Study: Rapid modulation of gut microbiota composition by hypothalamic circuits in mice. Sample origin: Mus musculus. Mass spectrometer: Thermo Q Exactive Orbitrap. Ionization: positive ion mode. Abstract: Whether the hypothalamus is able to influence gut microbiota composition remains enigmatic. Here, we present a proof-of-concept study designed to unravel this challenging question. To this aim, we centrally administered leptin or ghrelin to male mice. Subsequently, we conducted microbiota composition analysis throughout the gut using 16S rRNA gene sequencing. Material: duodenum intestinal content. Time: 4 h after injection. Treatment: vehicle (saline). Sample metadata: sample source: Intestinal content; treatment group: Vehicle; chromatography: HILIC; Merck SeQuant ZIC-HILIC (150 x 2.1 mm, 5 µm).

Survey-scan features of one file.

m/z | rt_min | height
514.283 | 3.22 | 1.7e6
371.228 | 3.22 | 5.6e5
375.187 | 3.22 | 4.6e5
157.097 | 3.22 | 2.4e5
174.124 | 3.22 | 2.4e5
240.196 | 3.22 | 2.2e5
288.155 | 3.22 | 2.0e5
504.262 | 3.22 | 1.4e5
180.088 | 3.22 | 1.0e5
637.467 | 3.22 | 7.9e4
498.267 | 3.22 | 5.6e4
212.139 | 3.22 | 4.5e4
146.980 | 3.33 | 1.1e6
574.315 | 3.33 | 7.3e5
103.063 | 3.33 | 6.3e5
72.081 | 3.33 | 3.9e5
396.310 | 3.33 | 3.4e5
78.066 | 3.33 | 1.5e5
252.159 | 3.33 | 1.4e5
348.289 | 3.33 | 4.4e4
167.081 | 3.33 | 3.7e4
496.272 | 3.38 | 1.3e6
320.294 | 3.38 | 1.3e6
61.038 | 3.38 | 1.1e6
515.287 | 3.38 | 5.0e5
207.185 | 3.38 | 4.9e5
364.320 | 3.38 | 4.6e5
224.083 | 3.38 | 3.2e5
204.175 | 3.38 | 2.1e5
442.368 | 3.38 | 2.0e5
428.352 | 3.38 | 1.4e5
354.336 | 3.38 | 1.1e5
165.139 | 3.38 | 1.1e5
435.191 | 3.38 | 7.5e4
537.299 | 3.38 | 6.4e4
115.063 | 3.38 | 5.4e4
209.128 | 3.38 | 5.2e4
320.127 | 3.44 | 2.2e5
241.170 | 3.44 | 2.0e5
474.430 | 3.44 | 7.9e4
478.262 | 3.44 | 6.2e4
232.181 | 3.49 | 7.4e5
486.233 | 3.49 | 6.5e5
258.279 | 3.49 | 4.4e5
357.213 | 3.49 | 4.1e5
480.277 | 3.49 | 3.3e5
398.341 | 3.49 | 2.3e5
193.170 | 3.49 | 2.2e5
529.294 | 3.49 | 2.0e5
397.244 | 3.49 | 2.0e5
498.291 | 3.49 | 1.9e5
228.232 | 3.49 | 9.1e4
350.162 | 3.49 | 3.5e4
428.388 | 3.55 | 1.6e6
151.061 | 3.55 | 1.3e6
118.086 | 3.55 | 1.1e6
423.198 | 3.55 | 9.1e5
240.036 | 3.55 | 5.8e5
190.071 | 3.55 | 4.2e5
180.138 | 3.55 | 3.8e5
714.506 | 3.55 | 3.0e5
104.053 | 3.55 | 2.5e5
130.050 | 3.55 | 2.5e5
272.124 | 3.55 | 2.3e5
176.037 | 3.55 | 1.7e5
446.224 | 3.55 | 1.5e5
742.537 | 3.55 | 1.5e5
148.060 | 3.55 | 1.3e5
373.208 | 3.55 | 1.2e5
387.169 | 3.55 | 1.1e5
643.365 | 3.55 | 9.8e4
134.027 | 3.55 | 8.7e4
513.300 | 3.55 | 7.9e4
247.129 | 3.55 | 5.3e4
356.316 | 3.55 | 5.0e4
134.081 | 3.55 | 4.6e4
227.102 | 3.55 | 4.6e4
95.063 | 3.55 | 4.0e4
414.373 | 3.60 | 1.5e6
230.248 | 3.60 | 6.7e5
358.331 | 3.60 | 3.8e5
240.123 | 3.60 | 2.1e5
716.521 | 3.60 | 1.9e5
126.066 | 3.60 | 1.4e5
150.055 | 3.60 | 1.3e5
387.223 | 3.60 | 1.1e5
244.129 | 3.60 | 8.4e4
376.284 | 3.60 | 7.9e4
332.181 | 3.60 | 6.6e4
272.113 | 3.60 | 6.5e4
276.101 | 3.60 | 6.2e4
417.234 | 3.60 | 4.7e4
169.069 | 3.60 | 4.0e4
221.111 | 3.65 | 1.7e6
100.076 | 3.65 | 9.1e5
74.096 | 3.65 | 7.7e5
454.266 | 3.65 | 6.7e5
82.048 | 3.65 | 6.3e5
84.057 | 3.65 | 5.6e5
426.372 | 3.65 | 4.9e5
